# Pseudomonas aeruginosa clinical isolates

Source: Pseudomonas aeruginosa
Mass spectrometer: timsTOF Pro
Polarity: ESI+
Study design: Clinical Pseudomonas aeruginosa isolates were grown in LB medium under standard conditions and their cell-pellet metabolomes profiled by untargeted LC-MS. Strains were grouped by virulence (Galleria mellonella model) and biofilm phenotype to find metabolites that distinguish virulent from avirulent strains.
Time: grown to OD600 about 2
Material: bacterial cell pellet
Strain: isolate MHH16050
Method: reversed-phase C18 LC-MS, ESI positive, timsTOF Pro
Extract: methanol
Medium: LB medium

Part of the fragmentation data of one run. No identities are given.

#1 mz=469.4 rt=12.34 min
238.8 [2%]; 343.1 [76%]; 344.1 [14%]; 345.1 [4%]; 369.3 [100%]; 370.3 [18%]; 371.3 [5%]; 446.2 [2%]; 469.4 [9%]

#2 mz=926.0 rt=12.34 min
343.1 [13%]; 369.3 [50%]; 370.3 [9%]; 469.4 [100%]; 470.5 [21%]; 471.5 [5%]

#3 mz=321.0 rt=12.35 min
77.6 [23%]; 79.6 [9%]; 85.5 [9%]; 93.5 [30%]; 95.5 [12%]; 103.4 [21%]; 105.4 [16%]; 118.3 [11%]; 120.3 [26%]; 121.3 [47%]; 121.3 [10%]; 131.2 [100%]; 149.1 [12%]; 150.1 [11%]; 154.1 [13%]; 167.0 [99%]; 168.0 [21%]; 183.9 [16%]; 184.9 [19%]; 219.8 [14%]; 240.9 [17%]; 252.7 [10%]; 255.9 [9%]; 285.9 [15%]; 288.3 [10%]; 303.9 [8%]; 303.9 [12%]; 304.9 [18%]

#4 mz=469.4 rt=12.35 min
343.1 [65%]; 344.1 [12%]; 369.3 [100%]; 370.3 [15%]; 371.3 [3%]; 469.4 [8%]

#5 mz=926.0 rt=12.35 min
343.1 [13%]; 344.1 [3%]; 369.3 [52%]; 370.3 [9%]; 469.4 [100%]; 470.5 [23%]; 471.5 [4%]

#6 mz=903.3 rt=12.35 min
55.8 [3%]; 83.6 [5%]; 93.5 [25%]; 100.5 [45%]; 103.4 [12%]; 111.4 [3%]; 119.3 [3%]; 120.3 [4%]; 121.3 [13%]; 131.2 [33%]; 150.1 [11%]; 166.0 [4%]; 167.0 [22%]; 168.0 [3%]; 194.9 [4%]; 209.8 [4%]; 210.9 [3%]; 221.9 [6%]; 239.9 [3%]; 255.9 [3%]; 285.9 [3%]; 303.9 [4%]; 321.0 [100%]; 322.0 [17%]; 323.0 [4%]; 347.1 [27%]; 348.2 [3%]; 447.2 [9%]

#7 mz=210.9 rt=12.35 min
57.8 [2%]; 70.7 [11%]; 78.6 [4%]; 82.6 [3%]; 113.3 [4%]; 115.3 [36%]; 116.3 [2%]; 116.3 [6%]; 133.3 [4%]; 139.2 [4%]; 140.1 [14%]; 140.2 [3%]; 141.1 [2%]; 141.2 [3%]; 151.0 [2%]; 153.1 [2%]; 166.0 [2%]; 166.0 [2%]; 167.0 [13%]; 168.0 [5%]; 169.0 [35%]; 170.0 [3%]; 184.9 [4%]; 186.8 [3%]; 191.9 [3%]; 192.9 [32%]; 193.9 [5%]; 210.9 [100%]

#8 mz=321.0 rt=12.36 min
77.6 [9%]; 78.6 [4%]; 93.5 [28%]; 102.4 [7%]; 103.4 [40%]; 107.4 [7%]; 119.3 [7%]; 119.3 [14%]; 120.3 [19%]; 121.3 [45%]; 121.3 [6%]; 131.2 [83%]; 153.1 [8%]; 167.0 [100%]; 168.0 [25%]; 175.0 [7%]; 182.0 [8%]; 201.9 [6%]; 238.8 [6%]; 239.9 [10%]; 240.9 [6%]; 255.9 [6%]; 256.6 [7%]; 256.9 [5%]; 285.9 [33%]; 287.9 [5%]; 303.2 [5%]; 304.8 [6%]

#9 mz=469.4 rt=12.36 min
72.7 [2%]; 100.5 [2%]; 133.2 [2%]; 209.9 [2%]; 343.1 [92%]; 344.1 [2%]; 344.1 [16%]; 345.1 [5%]; 369.3 [100%]; 370.3 [15%]; 371.3 [6%]; 469.4 [13%]

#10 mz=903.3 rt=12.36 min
70.7 [3%]; 93.5 [21%]; 100.5 [53%]; 103.4 [20%]; 119.3 [5%]; 119.3 [5%]; 120.3 [6%]; 120.3 [4%]; 121.3 [18%]; 131.2 [42%]; 148.1 [6%]; 150.1 [7%]; 166.0 [4%]; 167.0 [23%]; 183.9 [4%]; 209.8 [5%]; 221.9 [9%]; 237.8 [4%]; 239.9 [5%]; 285.9 [6%]; 303.9 [7%]; 321.0 [100%]; 322.0 [15%]; 323.0 [5%]; 347.1 [32%]; 348.1 [5%]; 447.2 [9%]; 448.2 [4%]

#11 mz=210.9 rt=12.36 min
63.7 [2%]; 70.7 [5%]; 90.5 [4%]; 98.5 [2%]; 114.3 [2%]; 115.3 [44%]; 116.3 [4%]; 116.3 [4%]; 121.2 [2%]; 125.3 [3%]; 129.2 [3%]; 139.2 [10%]; 140.1 [29%]; 141.2 [4%]; 142.2 [2%]; 164.0 [2%]; 165.0 [2%]; 166.0 [3%]; 167.0 [13%]; 168.0 [8%]; 168.1 [2%]; 169.0 [31%]; 170.0 [3%]; 191.9 [3%]; 192.9 [18%]; 193.9 [6%]; 194.0 [2%]; 210.9 [100%]

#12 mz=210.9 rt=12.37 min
70.7 [1%]; 86.6 [1%]; 90.5 [1%]; 115.3 [9%]; 117.3 [2%]; 139.1 [1%]; 139.2 [4%]; 140.1 [8%]; 141.1 [2%]; 142.2 [3%]; 155.2 [3%]; 165.0 [1%]; 166.0 [1%]; 166.0 [1%]; 166.1 [1%]; 167.0 [8%]; 168.0 [8%]; 169.0 [18%]; 170.0 [2%]; 175.1 [1%]; 183.0 [1%]; 191.8 [1%]; 191.9 [1%]; 192.9 [20%]; 193.8 [1%]; 193.9 [3%]; 210.9 [100%]; 210.9 [1%]

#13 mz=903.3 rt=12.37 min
83.6 [6%]; 93.5 [14%]; 100.5 [42%]; 103.4 [12%]; 107.4 [6%]; 119.3 [3%]; 120.3 [6%]; 120.3 [3%]; 121.3 [16%]; 131.2 [31%]; 132.2 [3%]; 139.1 [5%]; 139.2 [3%]; 150.1 [14%]; 167.0 [25%]; 168.0 [3%]; 209.8 [3%]; 210.9 [5%]; 221.9 [9%]; 237.8 [4%]; 239.9 [5%]; 303.9 [5%]; 321.0 [100%]; 322.0 [13%]; 323.0 [4%]; 347.1 [24%]; 348.1 [7%]; 447.2 [7%]

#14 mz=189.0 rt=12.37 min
56.8 [6%]; 65.7 [6%]; 73.6 [5%]; 77.6 [13%]; 89.5 [8%]; 90.5 [5%]; 91.5 [23%]; 115.3 [16%]; 116.3 [10%]; 116.3 [7%]; 117.3 [12%]; 118.3 [27%]; 131.2 [14%]; 143.1 [5%]; 143.1 [6%]; 143.2 [10%]; 153.1 [3%]; 155.1 [4%]; 156.1 [6%]; 169.0 [13%]; 171.0 [49%]; 172.0 [5%]; 172.0 [7%]; 186.9 [5%]; 189.0 [100%]; 189.0 [5%]

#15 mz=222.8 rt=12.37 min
57.7 [4%]; 57.8 [4%]; 73.7 [11%]; 74.7 [3%]; 77.6 [7%]; 85.5 [3%]; 91.5 [4%]; 93.5 [4%]; 93.5 [3%]; 119.2 [11%]; 119.3 [5%]; 123.2 [4%]; 131.2 [4%]; 133.2 [9%]; 135.2 [3%]; 139.2 [3%]; 152.1 [3%]; 152.6 [5%]; 153.1 [3%]; 161.9 [4%]; 164.9 [8%]; 176.9 [5%]; 180.9 [4%]; 190.8 [16%]; 192.8 [3%]; 206.8 [100%]; 207.8 [18%]; 208.8 [10%]

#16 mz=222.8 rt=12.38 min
51.8 [6%]; 55.8 [7%]; 61.7 [8%]; 68.6 [5%]; 73.7 [34%]; 77.6 [7%]; 89.4 [13%]; 93.5 [9%]; 94.5 [6%]; 103.4 [5%]; 103.4 [10%]; 111.4 [6%]; 115.3 [9%]; 118.3 [5%]; 119.2 [16%]; 133.2 [25%]; 141.1 [13%]; 147.0 [7%]; 164.9 [11%]; 166.0 [6%]; 167.0 [8%]; 175.9 [14%]; 190.8 [6%]; 190.8 [35%]; 191.8 [6%]; 206.8 [100%]; 207.8 [36%]; 208.8 [14%]

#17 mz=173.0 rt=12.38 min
63.7 [6%]; 65.7 [6%]; 68.7 [5%]; 79.6 [5%]; 88.5 [7%]; 105.4 [14%]; 105.4 [6%]; 106.4 [13%]; 116.3 [6%]; 117.3 [11%]; 118.3 [6%]; 129.2 [5%]; 130.2 [8%]; 131.2 [6%]; 131.2 [4%]; 132.2 [5%]; 143.2 [6%]; 144.2 [4%]; 169.0 [4%]; 171.0 [5%]; 173.0 [100%]

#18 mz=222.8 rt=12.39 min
67.7 [10%]; 73.7 [23%]; 75.6 [7%]; 93.5 [10%]; 103.3 [9%]; 103.4 [20%]; 108.3 [10%]; 115.3 [7%]; 115.3 [13%]; 118.3 [12%]; 119.3 [7%]; 119.3 [16%]; 121.3 [9%]; 131.2 [12%]; 133.2 [18%]; 134.2 [7%]; 137.1 [8%]; 137.2 [7%]; 150.1 [10%]; 160.9 [14%]; 164.0 [10%]; 168.9 [8%]; 175.9 [15%]; 183.0 [7%]; 190.8 [26%]; 206.8 [100%]; 207.8 [25%]; 208.8 [23%]

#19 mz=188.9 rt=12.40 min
54.8 [2%]; 63.7 [2%]; 65.7 [4%]; 66.7 [2%]; 84.6 [2%]; 91.5 [3%]; 91.5 [9%]; 95.5 [4%]; 104.4 [2%]; 117.2 [2%]; 117.3 [5%]; 118.3 [6%]; 120.2 [2%]; 127.2 [2%]; 129.2 [2%]; 130.2 [2%]; 142.2 [2%]; 143.0 [2%]; 143.2 [3%]; 144.1 [2%]; 153.1 [2%]; 160.1 [1%]; 168.0 [2%]; 169.0 [4%]; 170.0 [2%]; 171.0 [18%]; 172.0 [3%]; 188.9 [100%]

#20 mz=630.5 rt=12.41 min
70.7 [100%]; 99.5 [5%]; 111.4 [5%]; 116.3 [37%]; 117.4 [5%]; 118.3 [15%]; 120.3 [5%]; 156.1 [5%]; 160.0 [10%]; 161.0 [10%]; 176.0 [6%]; 178.0 [6%]; 183.0 [30%]; 187.9 [71%]; 204.9 [6%]; 205.9 [14%]; 210.9 [36%]; 211.9 [14%]; 228.9 [17%]; 272.9 [22%]; 273.9 [9%]; 301.0 [25%]; 302.0 [7%]; 326.1 [14%]; 398.6 [8%]; 491.7 [9%]; 531.1 [6%]; 574.5 [5%]

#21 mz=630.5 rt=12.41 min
70.7 [90%]; 70.7 [5%]; 71.7 [7%]; 90.5 [6%]; 105.4 [5%]; 116.3 [43%]; 118.3 [4%]; 132.2 [6%]; 160.0 [25%]; 162.0 [5%]; 183.0 [52%]; 187.9 [100%]; 188.9 [6%]; 205.8 [20%]; 210.9 [66%]; 211.9 [8%]; 228.9 [21%]; 229.9 [7%]; 230.8 [5%]; 272.9 [38%]; 273.9 [9%]; 301.0 [16%]; 302.0 [9%]; 326.2 [14%]; 365.2 [7%]; 398.6 [7%]; 399.7 [4%]; 491.7 [4%]

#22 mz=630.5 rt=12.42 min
70.7 [86%]; 71.7 [4%]; 91.5 [3%]; 116.3 [30%]; 117.3 [3%]; 118.3 [9%]; 132.2 [5%]; 136.2 [4%]; 160.0 [30%]; 183.0 [45%]; 184.0 [7%]; 187.9 [100%]; 188.9 [11%]; 205.9 [5%]; 210.9 [51%]; 211.9 [3%]; 216.8 [4%]; 228.9 [10%]; 230.9 [3%]; 272.9 [36%]; 273.9 [6%]; 301.0 [37%]; 302.0 [3%]; 326.2 [14%]; 398.6 [12%]; 400.7 [3%]; 442.1 [3%]; 513.2 [9%]

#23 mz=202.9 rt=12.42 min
52.8 [7%]; 71.6 [5%]; 75.6 [10%]; 77.6 [17%]; 82.6 [9%]; 86.6 [9%]; 105.4 [11%]; 114.3 [8%]; 115.3 [5%]; 116.3 [5%]; 116.3 [8%]; 117.3 [5%]; 129.2 [6%]; 130.2 [7%]; 140.1 [5%]; 145.1 [6%]; 145.1 [3%]; 155.1 [16%]; 156.1 [6%]; 157.1 [8%]; 158.0 [8%]; 167.0 [4%]; 183.9 [6%]; 184.9 [100%]; 185.9 [32%]; 202.9 [39%]

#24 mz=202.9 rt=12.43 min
53.8 [5%]; 67.7 [5%]; 67.8 [3%]; 77.6 [6%]; 82.6 [10%]; 85.5 [5%]; 90.5 [6%]; 98.4 [3%]; 105.4 [6%]; 105.4 [5%]; 115.3 [3%]; 129.2 [5%]; 130.2 [3%]; 130.2 [9%]; 132.2 [6%]; 134.2 [6%]; 140.1 [10%]; 148.1 [6%]; 155.1 [7%]; 167.0 [6%]; 183.9 [10%]; 184.9 [100%]; 185.9 [10%]; 191.9 [3%]; 202.9 [45%]; 202.9 [7%]

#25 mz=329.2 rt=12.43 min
56.8 [11%]; 57.8 [7%]; 67.7 [7%]; 68.7 [7%]; 84.6 [100%]; 84.9 [4%]; 85.6 [7%]; 92.5 [9%]; 95.5 [7%]; 98.4 [7%]; 98.5 [6%]; 99.4 [9%]; 109.4 [10%]; 129.3 [45%]; 130.3 [24%]; 139.2 [6%]; 147.2 [46%]; 148.2 [9%]; 155.2 [7%]; 181.0 [5%]; 183.0 [11%]; 217.7 [6%]; 225.8 [6%]; 253.8 [8%]; 267.0 [8%]; 282.9 [6%]; 312.1 [6%]; 329.2 [6%]

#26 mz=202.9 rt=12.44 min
77.6 [5%]; 78.6 [7%]; 80.6 [7%]; 82.6 [7%]; 85.5 [7%]; 89.4 [10%]; 89.5 [8%]; 102.4 [7%]; 103.4 [4%]; 116.3 [6%]; 117.3 [9%]; 118.3 [5%]; 120.3 [7%]; 130.2 [5%]; 140.1 [6%]; 143.2 [6%]; 155.1 [5%]; 156.1 [6%]; 158.1 [13%]; 159.0 [5%]; 161.1 [5%]; 163.0 [6%]; 167.0 [8%]; 182.9 [6%]; 183.9 [16%]; 184.9 [100%]; 185.9 [14%]; 202.9 [34%]

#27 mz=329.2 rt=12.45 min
56.8 [9%]; 57.8 [28%]; 75.5 [11%]; 77.6 [11%]; 83.6 [9%]; 84.6 [100%]; 85.6 [15%]; 85.6 [11%]; 99.4 [19%]; 109.4 [20%]; 121.2 [16%]; 129.3 [39%]; 130.3 [78%]; 147.2 [23%]; 149.1 [7%]; 160.0 [13%]; 172.1 [7%]; 189.9 [10%]; 195.3 [18%]; 200.0 [7%]; 244.7 [9%]; 259.9 [10%]; 266.0 [7%]; 290.8 [11%]; 322.6 [16%]

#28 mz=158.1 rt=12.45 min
46.9 [16%]; 56.7 [23%]; 57.8 [21%]; 67.7 [9%]; 73.6 [40%]; 80.6 [6%]; 95.5 [7%]; 98.4 [7%]; 101.3 [8%]; 101.4 [9%]; 102.5 [56%]; 107.3 [15%]; 114.8 [11%]; 117.2 [100%]; 118.2 [6%]; 129.1 [6%]; 130.2 [12%]; 142.0 [5%]; 151.2 [5%]; 158.1 [6%]; 158.1 [59%]

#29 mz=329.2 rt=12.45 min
57.8 [27%]; 57.9 [12%]; 80.6 [14%]; 81.6 [16%]; 84.6 [100%]; 85.1 [8%]; 85.6 [20%]; 94.5 [12%]; 99.4 [10%]; 107.3 [8%]; 111.4 [15%]; 118.3 [7%]; 129.3 [22%]; 130.2 [7%]; 130.3 [91%]; 130.6 [9%]; 147.2 [33%]; 152.1 [12%]; 229.9 [10%]; 237.6 [12%]; 240.8 [9%]; 255.9 [11%]; 267.9 [5%]; 329.2 [8%]

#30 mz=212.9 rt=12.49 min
57.8 [5%]; 65.7 [4%]; 75.6 [6%]; 83.5 [4%]; 86.6 [6%]; 87.5 [3%]; 87.6 [5%]; 98.4 [6%]; 101.4 [5%]; 105.4 [6%]; 113.4 [3%]; 126.2 [4%]; 141.1 [5%]; 143.2 [5%]; 144.2 [4%]; 145.2 [4%]; 157.0 [5%]; 168.0 [4%]; 169.0 [40%]; 170.0 [33%]; 171.0 [4%]; 172.9 [3%]; 173.0 [4%]; 178.8 [5%]; 197.9 [39%]; 208.8 [6%]; 212.9 [100%]; 213.0 [4%]

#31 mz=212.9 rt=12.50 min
60.8 [8%]; 71.7 [10%]; 77.6 [10%]; 83.5 [8%]; 105.4 [6%]; 109.4 [8%]; 126.2 [7%]; 127.2 [6%]; 139.1 [4%]; 140.2 [5%]; 142.2 [11%]; 144.2 [16%]; 153.0 [5%]; 155.1 [7%]; 168.0 [6%]; 169.0 [100%]; 170.0 [47%]; 170.9 [3%]; 184.0 [7%]; 197.9 [13%]; 198.5 [4%]; 212.9 [77%]

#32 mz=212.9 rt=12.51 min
75.6 [12%]; 77.6 [8%]; 85.5 [5%]; 86.6 [8%]; 94.5 [7%]; 99.5 [7%]; 124.3 [6%]; 129.2 [3%]; 130.2 [4%]; 132.3 [5%]; 144.2 [7%]; 166.0 [6%]; 167.0 [12%]; 169.0 [24%]; 169.7 [4%]; 170.0 [30%]; 184.0 [6%]; 194.9 [5%]; 195.9 [6%]; 197.9 [22%]; 212.9 [100%]; 213.0 [3%]

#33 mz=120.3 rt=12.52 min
55.8 [15%]; 60.8 [24%]; 61.7 [15%]; 65.7 [11%]; 68.7 [17%]; 73.7 [12%]; 79.6 [76%]; 79.6 [18%]; 89.5 [18%]; 92.5 [100%]; 93.5 [6%]; 97.4 [12%]; 120.3 [9%]; 120.3 [14%]

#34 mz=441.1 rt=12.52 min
60.8 [7%]; 69.7 [12%]; 69.7 [12%]; 70.7 [7%]; 88.5 [9%]; 91.5 [25%]; 109.4 [7%]; 109.4 [13%]; 111.3 [12%]; 133.2 [11%]; 136.2 [9%]; 140.1 [13%]; 166.0 [10%]; 166.7 [7%]; 166.8 [9%]; 167.0 [100%]; 168.0 [9%]; 184.9 [12%]; 189.0 [9%]; 203.0 [10%]; 206.9 [12%]; 224.9 [12%]; 279.9 [74%]; 280.6 [8%]; 280.9 [26%]; 308.0 [17%]; 308.7 [7%]; 309.0 [8%]

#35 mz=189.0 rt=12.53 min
70.7 [8%]; 85.5 [7%]; 91.5 [33%]; 103.4 [8%]; 104.4 [8%]; 106.4 [15%]; 109.3 [7%]; 112.0 [3%]; 115.3 [14%]; 116.3 [7%]; 117.3 [8%]; 118.3 [26%]; 119.3 [7%]; 125.3 [8%]; 128.2 [10%]; 130.2 [12%]; 131.2 [9%]; 142.2 [10%]; 143.1 [3%]; 143.2 [5%]; 144.1 [4%]; 144.2 [9%]; 167.0 [5%]; 169.0 [17%]; 170.0 [12%]; 171.0 [60%]; 172.0 [17%]; 188.9 [100%]

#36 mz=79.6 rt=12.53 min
47.8 [12%]; 49.8 [2%]; 61.2 [6%]; 61.8 [7%]; 62.7 [4%]; 63.7 [15%]; 64.7 [100%]; 65.7 [2%]; 66.2 [4%]; 72.1 [3%]; 73.6 [2%]; 79.6 [3%]; 79.6 [55%]

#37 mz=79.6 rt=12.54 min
46.8 [3%]; 49.8 [2%]; 51.8 [2%]; 61.7 [3%]; 61.8 [14%]; 62.8 [5%]; 63.7 [4%]; 64.7 [100%]; 79.6 [4%]; 79.6 [38%]

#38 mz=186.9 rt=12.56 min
61.8 [12%]; 62.7 [5%]; 68.7 [3%]; 73.6 [2%]; 79.6 [3%]; 83.6 [2%]; 89.5 [3%]; 92.5 [7%]; 99.5 [3%]; 105.4 [2%]; 115.3 [3%]; 116.3 [6%]; 117.3 [3%]; 129.2 [3%]; 129.3 [2%]; 130.1 [1%]; 136.1 [2%]; 139.0 [2%]; 140.2 [2%]; 143.2 [2%]; 144.1 [2%]; 145.0 [2%]; 146.0 [2%]; 152.1 [2%]; 158.1 [2%]; 159.6 [2%]; 171.0 [2%]; 186.9 [100%]

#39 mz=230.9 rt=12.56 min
86.6 [2%]; 92.5 [2%]; 115.3 [24%]; 116.3 [2%]; 116.3 [2%]; 128.2 [6%]; 141.2 [36%]; 142.2 [6%]; 145.1 [2%]; 150.0 [4%]; 151.1 [5%]; 152.1 [10%]; 153.1 [13%]; 155.1 [2%]; 155.1 [5%]; 158.1 [3%]; 159.1 [5%]; 161.0 [4%]; 161.9 [2%]; 169.0 [4%]; 170.0 [18%]; 185.0 [100%]; 186.0 [13%]; 186.5 [3%]

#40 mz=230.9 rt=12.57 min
115.3 [17%]; 116.3 [3%]; 128.2 [4%]; 129.2 [2%]; 141.2 [21%]; 142.2 [6%]; 152.1 [9%]; 153.1 [8%]; 154.1 [5%]; 155.1 [3%]; 155.1 [2%]; 158.1 [7%]; 169.0 [5%]; 170.0 [10%]; 185.0 [100%]; 186.0 [12%]

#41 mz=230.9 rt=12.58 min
115.3 [14%]; 127.2 [2%]; 128.2 [4%]; 141.2 [22%]; 142.2 [4%]; 152.1 [10%]; 153.1 [11%]; 154.1 [4%]; 158.1 [3%]; 169.0 [6%]; 170.0 [7%]; 185.0 [100%]; 186.0 [10%]

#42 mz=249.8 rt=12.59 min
57.7 [13%]; 65.7 [5%]; 71.6 [11%]; 76.6 [7%]; 86.6 [5%]; 89.5 [9%]; 94.5 [6%]; 114.3 [7%]; 115.3 [51%]; 116.3 [5%]; 127.2 [6%]; 139.2 [6%]; 141.2 [7%]; 142.2 [11%]; 143.1 [5%]; 144.1 [7%]; 153.1 [21%]; 154.1 [11%]; 155.1 [7%]; 158.1 [14%]; 159.1 [6%]; 169.0 [8%]; 170.0 [31%]; 171.0 [6%]; 185.0 [100%]; 187.0 [6%]; 205.9 [5%]; 232.9 [6%]

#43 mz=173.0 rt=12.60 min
68.7 [5%]; 77.6 [3%]; 91.5 [8%]; 95.5 [3%]; 95.5 [4%]; 103.4 [7%]; 105.4 [5%]; 106.4 [3%]; 107.4 [7%]; 114.2 [4%]; 115.3 [6%]; 117.3 [5%]; 118.3 [6%]; 142.2 [4%]; 144.1 [19%]; 172.8 [3%]; 173.0 [4%]; 173.0 [100%]

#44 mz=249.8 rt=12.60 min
55.8 [7%]; 57.7 [14%]; 59.8 [8%]; 65.7 [14%]; 66.7 [7%]; 70.7 [7%]; 71.6 [16%]; 89.5 [25%]; 115.3 [68%]; 116.3 [7%]; 128.2 [12%]; 129.2 [13%]; 136.6 [6%]; 141.2 [28%]; 143.1 [11%]; 152.1 [30%]; 153.1 [25%]; 154.1 [35%]; 155.1 [29%]; 156.1 [6%]; 158.1 [42%]; 159.1 [16%]; 169.0 [14%]; 170.0 [100%]; 171.0 [20%]; 185.0 [100%]; 186.0 [56%]; 192.9 [7%]

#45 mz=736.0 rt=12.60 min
57.7 [10%]; 57.7 [9%]; 70.7 [10%]; 71.6 [25%]; 72.7 [10%]; 98.5 [10%]; 116.3 [11%]; 166.0 [10%]; 192.9 [16%]; 220.8 [15%]; 222.8 [92%]; 224.8 [11%]; 224.8 [11%]; 225.8 [10%]; 240.8 [19%]; 241.8 [11%]; 260.8 [10%]; 268.8 [21%]; 274.8 [41%]; 304.9 [10%]; 308.0 [10%]; 393.5 [11%]; 416.3 [11%]; 500.9 [100%]; 501.9 [32%]; 519.2 [68%]; 520.2 [27%]; 611.0 [10%]

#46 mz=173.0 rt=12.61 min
77.6 [6%]; 86.5 [5%]; 95.5 [6%]; 105.4 [5%]; 106.4 [6%]; 106.4 [7%]; 115.3 [6%]; 116.3 [5%]; 118.3 [7%]; 130.2 [5%]; 131.2 [4%]; 132.2 [4%]; 143.1 [3%]; 143.2 [3%]; 144.1 [16%]; 144.2 [11%]; 151.6 [6%]; 157.1 [5%]; 171.0 [4%]; 173.0 [100%]

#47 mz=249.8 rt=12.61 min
63.7 [6%]; 71.6 [21%]; 81.6 [5%]; 89.5 [7%]; 113.3 [6%]; 114.3 [5%]; 115.3 [73%]; 116.3 [17%]; 126.2 [5%]; 129.2 [10%]; 141.2 [26%]; 143.1 [11%]; 145.1 [5%]; 152.1 [33%]; 153.1 [45%]; 154.1 [19%]; 155.1 [21%]; 156.1 [7%]; 158.1 [39%]; 159.1 [6%]; 169.0 [6%]; 170.0 [65%]; 171.0 [11%]; 182.0 [6%]; 184.0 [5%]; 185.0 [100%]; 186.0 [16%]; 222.8 [7%]

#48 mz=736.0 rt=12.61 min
57.7 [15%]; 70.7 [16%]; 71.6 [21%]; 86.6 [9%]; 116.3 [12%]; 119.3 [7%]; 188.9 [7%]; 192.9 [18%]; 193.9 [7%]; 194.9 [7%]; 196.9 [12%]; 220.8 [23%]; 222.8 [18%]; 223.8 [6%]; 240.8 [22%]; 268.8 [21%]; 269.8 [6%]; 359.8 [7%]; 431.9 [8%]; 456.2 [8%]; 474.5 [7%]; 488.7 [6%]; 500.9 [100%]; 501.9 [33%]; 504.9 [6%]; 509.6 [9%]; 519.2 [44%]; 520.2 [7%]

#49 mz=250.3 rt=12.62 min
57.7 [9%]; 71.6 [23%]; 77.6 [12%]; 88.5 [17%]; 89.5 [10%]; 112.3 [15%]; 114.3 [9%]; 115.3 [71%]; 116.3 [14%]; 128.2 [17%]; 129.2 [7%]; 135.2 [9%]; 139.2 [12%]; 141.2 [20%]; 142.2 [14%]; 152.1 [31%]; 153.1 [30%]; 154.1 [43%]; 155.1 [13%]; 156.1 [10%]; 158.1 [37%]; 169.0 [14%]; 170.0 [90%]; 171.0 [26%]; 181.0 [8%]; 185.0 [100%]; 186.0 [17%]; 220.8 [10%]

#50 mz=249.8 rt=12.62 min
57.7 [7%]; 71.6 [18%]; 77.6 [6%]; 89.5 [7%]; 115.3 [63%]; 116.3 [7%]; 126.2 [7%]; 128.2 [14%]; 129.2 [7%]; 141.2 [13%]; 142.2 [8%]; 143.1 [6%]; 151.1 [7%]; 152.1 [24%]; 153.1 [33%]; 154.1 [27%]; 155.1 [8%]; 155.1 [17%]; 158.1 [30%]; 169.0 [9%]; 170.0 [60%]; 179.0 [5%]; 181.0 [5%]; 185.0 [100%]; 186.0 [13%]; 192.9 [9%]; 220.8 [5%]; 222.8 [5%]

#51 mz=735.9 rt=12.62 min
71.6 [44%]; 102.5 [7%]; 120.3 [7%]; 123.3 [8%]; 155.1 [7%]; 165.0 [9%]; 185.0 [7%]; 188.0 [7%]; 192.9 [10%]; 197.9 [9%]; 220.8 [14%]; 222.8 [74%]; 224.8 [7%]; 224.8 [18%]; 239.3 [7%]; 240.8 [16%]; 255.4 [11%]; 255.8 [7%]; 268.8 [18%]; 274.8 [8%]; 385.5 [11%]; 500.9 [100%]; 501.9 [17%]; 502.9 [13%]; 519.2 [85%]; 520.2 [21%]; 714.5 [10%]; 736.1 [8%]
